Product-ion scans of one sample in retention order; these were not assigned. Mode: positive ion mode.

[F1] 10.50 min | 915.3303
(609.864) 7, (610.872) 62, (611.878) 64, (612.885) 41, (613.890) 16, (915.330) 100

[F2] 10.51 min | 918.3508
(611.895) 5, (612.884) 28, (613.889) 100, (614.897) 27, (918.346) 75

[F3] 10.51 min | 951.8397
(313.253) 8, (339.291) 7, (577.513) 6, (578.517) 7, (601.514) 5, (602.523) 8, (603.532) 60, (604.536) 100, (613.887) 7, (626.520) 5, (627.534) 5, (628.540) 9, (629.550) 11, (630.552) 23, (632.570) 4, (649.517) 7, (650.519) 15, (651.533) 27, (652.537) 62, (653.547) 9, (654.554) 17, (677.556) 5, (678.555) 10, (916.776) 4, (934.791) 69

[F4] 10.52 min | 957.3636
(59.063) 7, (100.114) 2, (603.544) 1, (763.598) 1, (954.288) 1, (957.364) 100

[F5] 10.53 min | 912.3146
(264.267) 1, (591.538) 4, (606.842) 2, (607.852) 21, (608.859) 24, (609.864) 21, (610.870) 16, (611.875) 13, (612.882) 7, (613.889) 3, (614.622) 2, (625.513) 2, (894.855) 6, (895.777) 2, (905.752) 4, (912.312) 100

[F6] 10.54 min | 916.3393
(610.872) 8, (611.878) 66, (612.885) 61, (613.891) 25, (614.893) 3, (916.336) 100

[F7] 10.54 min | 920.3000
(613.891) 34, (614.895) 84, (615.898) 100, (616.900) 5

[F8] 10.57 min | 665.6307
(369.352) 72, (370.355) 100

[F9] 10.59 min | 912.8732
(264.268) 23, (544.504) 5, (563.503) 5, (565.509) 5, (589.510) 7, (591.534) 32, (599.495) 8, (603.528) 5, (608.858) 8, (609.865) 10, (610.869) 6, (613.515) 15, (614.621) 21, (615.527) 12, (625.511) 11, (630.617) 13, (632.628) 87, (639.523) 5, (830.720) 4, (894.858) 100, (895.771) 16

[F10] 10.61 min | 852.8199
(551.500) 24, (552.504) 62, (553.507) 63, (577.516) 32, (578.520) 92, (579.522) 100

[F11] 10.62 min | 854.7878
(551.502) 4, (552.506) 8, (553.507) 15, (554.509) 14, (555.511) 9, (577.524) 2, (578.519) 11, (579.522) 25, (580.526) 29, (581.527) 20, (607.556) 1, (852.042) 1, (854.795) 100

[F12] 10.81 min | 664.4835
(367.337) 4, (369.351) 100, (647.543) 7

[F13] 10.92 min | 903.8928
(601.518) 9, (602.520) 21, (603.533) 53, (604.536) 100, (605.548) 12, (606.550) 18, (630.552) 7, (886.794) 8

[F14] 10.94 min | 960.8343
(415.355) 5, (441.372) 5, (645.522) 14, (673.515) 18, (737.641) 100, (943.809) 50, (960.835) 62

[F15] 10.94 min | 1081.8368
(184.072) 6, (195.035) 87, (1081.831) 100

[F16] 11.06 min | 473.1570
(116.969) 12, (195.036) 67, (237.083) 100, (279.094) 9, (473.155) 19

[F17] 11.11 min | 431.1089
(116.968) 14, (195.036) 67, (237.083) 100, (431.111) 9

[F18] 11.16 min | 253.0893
(59.063) 41, (116.968) 72, (134.978) 6, (195.037) 100, (253.090) 11

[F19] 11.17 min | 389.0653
(116.968) 25, (195.036) 100, (371.054) 22, (389.063) 7

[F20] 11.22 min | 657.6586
(369.351) 64, (370.355) 100

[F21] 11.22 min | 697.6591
(59.063) 38, (397.383) 68, (398.387) 95, (580.526) 8, (581.539) 4, (582.547) 27, (697.661) 100

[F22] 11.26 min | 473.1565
(116.967) 13, (195.035) 79, (237.083) 100, (279.092) 12, (473.156) 15

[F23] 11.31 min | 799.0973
(217.018) 60, (411.046) 100, (605.073) 28, (799.097) 17

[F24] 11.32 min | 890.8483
(547.470) 4, (575.507) 8, (577.523) 3, (589.554) 7, (591.570) 53, (593.581) 42, (603.530) 8, (603.558) 2, (605.550) 3, (617.582) 45, (619.599) 11, (645.610) 15, (647.636) 2, (673.640) 2, (808.580) 6, (873.821) 12, (890.845) 100

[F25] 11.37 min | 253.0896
(59.063) 43, (116.968) 75, (134.979) 6, (195.036) 100, (253.090) 11

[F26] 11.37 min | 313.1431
(59.065) 10, (91.056) 77, (105.028) 10, (149.023) 100, (187.032) 6, (205.083) 24, (226.989) 11, (296.222) 4, (313.144) 32

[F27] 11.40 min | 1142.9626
(429.370) 100, (445.365) 13, (1125.933) 12, (1142.969) 11

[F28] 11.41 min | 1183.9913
(429.371) 83, (445.365) 27, (1183.985) 100

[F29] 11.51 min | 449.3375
(59.063) 100, (116.967) 4, (195.035) 17, (196.036) 6, (197.040) 4, (238.997) 4, (388.939) 5, (449.335) 79

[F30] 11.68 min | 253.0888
(59.063) 44, (116.968) 68, (134.979) 5, (195.036) 100, (253.089) 12

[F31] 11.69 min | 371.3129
(59.063) 29, (116.968) 48, (129.054) 5, (134.978) 4, (195.037) 100, (232.981) 5, (268.261) 8, (268.951) 12, (292.998) 4, (310.996) 18, (329.009) 24, (353.044) 7, (354.370) 5

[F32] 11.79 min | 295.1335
(116.968) 50, (134.978) 6, (195.035) 92, (237.083) 100, (295.135) 4

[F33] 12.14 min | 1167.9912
(429.371) 100, (445.366) 33, (503.418) 4, (1167.991) 81

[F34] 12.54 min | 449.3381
(59.063) 79, (195.036) 10, (197.039) 3, (217.021) 4, (238.999) 5, (254.987) 7, (255.092) 3, (367.190) 3, (388.984) 5, (449.340) 100

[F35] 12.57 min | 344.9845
(59.064) 10, (104.993) 28, (180.975) 4, (181.015) 13, (199.026) 5, (262.981) 100, (263.024) 4, (302.977) 4, (327.200) 6, (328.083) 46, (344.984) 81

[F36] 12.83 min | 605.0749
(217.018) 100, (411.046) 88, (605.072) 10

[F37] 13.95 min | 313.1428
(59.062) 8, (91.055) 83, (105.029) 12, (149.023) 100, (187.031) 5, (205.086) 24, (226.988) 13, (269.035) 18, (313.142) 35

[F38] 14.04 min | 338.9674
(59.063) 6, (98.975) 17, (114.960) 3, (116.968) 6, (145.074) 3, (158.997) 23, (159.033) 10, (168.990) 6, (180.975) 3, (195.035) 11, (219.019) 7, (219.045) 2, (219.055) 5, (253.970) 5, (256.965) 52, (257.048) 3, (274.974) 8, (278.904) 12, (278.947) 7, (279.027) 5, (279.042) 3, (279.056) 6, (281.092) 21, (320.952) 17, (338.967) 100

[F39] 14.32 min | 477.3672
(59.063) 61, (105.031) 9, (116.970) 7, (195.034) 32, (201.043) 8, (217.018) 14, (226.996) 10, (241.105) 14, (269.023) 14, (269.042) 15, (283.047) 15, (283.226) 17, (313.017) 12, (314.988) 18, (345.083) 11, (357.137) 8, (372.995) 10, (373.016) 10, (391.006) 24, (398.964) 12, (416.955) 21, (416.980) 10, (417.056) 56, (417.165) 16, (442.311) 26, (460.264) 8, (460.290) 11, (477.363) 100

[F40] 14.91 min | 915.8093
(59.063) 5, (253.085) 1, (721.483) 13, (830.552) 2, (915.804) 100

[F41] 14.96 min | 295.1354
(116.968) 51, (134.978) 6, (195.036) 93, (237.083) 100, (295.135) 5

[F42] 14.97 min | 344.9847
(59.062) 8, (104.993) 28, (180.977) 7, (181.015) 12, (262.980) 100, (328.079) 29, (344.984) 81

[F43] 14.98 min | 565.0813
(195.036) 25, (310.995) 5, (329.006) 13, (371.053) 100, (565.078) 11

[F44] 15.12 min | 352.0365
(59.062) 5, (146.874) 17, (148.889) 24, (232.982) 100, (250.995) 28, (292.020) 5, (293.004) 67, (311.016) 19, (335.214) 4, (335.281) 7, (352.038) 20

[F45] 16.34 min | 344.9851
(59.063) 7, (104.993) 25, (180.978) 6, (181.015) 13, (199.025) 5, (262.982) 100, (263.018) 6, (328.081) 23, (344.984) 86

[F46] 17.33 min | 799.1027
(217.018) 55, (411.046) 100, (587.060) 5, (605.073) 31, (799.102) 19

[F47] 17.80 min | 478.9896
(238.999) 6, (314.985) 85, (332.994) 5, (358.955) 5, (396.988) 100, (478.991) 87

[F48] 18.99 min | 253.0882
(59.062) 45, (116.968) 67, (134.979) 6, (195.036) 100, (253.089) 11

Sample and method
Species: Homo sapiens
Sample: clinical group: bipolar disorder (type I); material: fasted plasma; method: positive mode QTOF
Data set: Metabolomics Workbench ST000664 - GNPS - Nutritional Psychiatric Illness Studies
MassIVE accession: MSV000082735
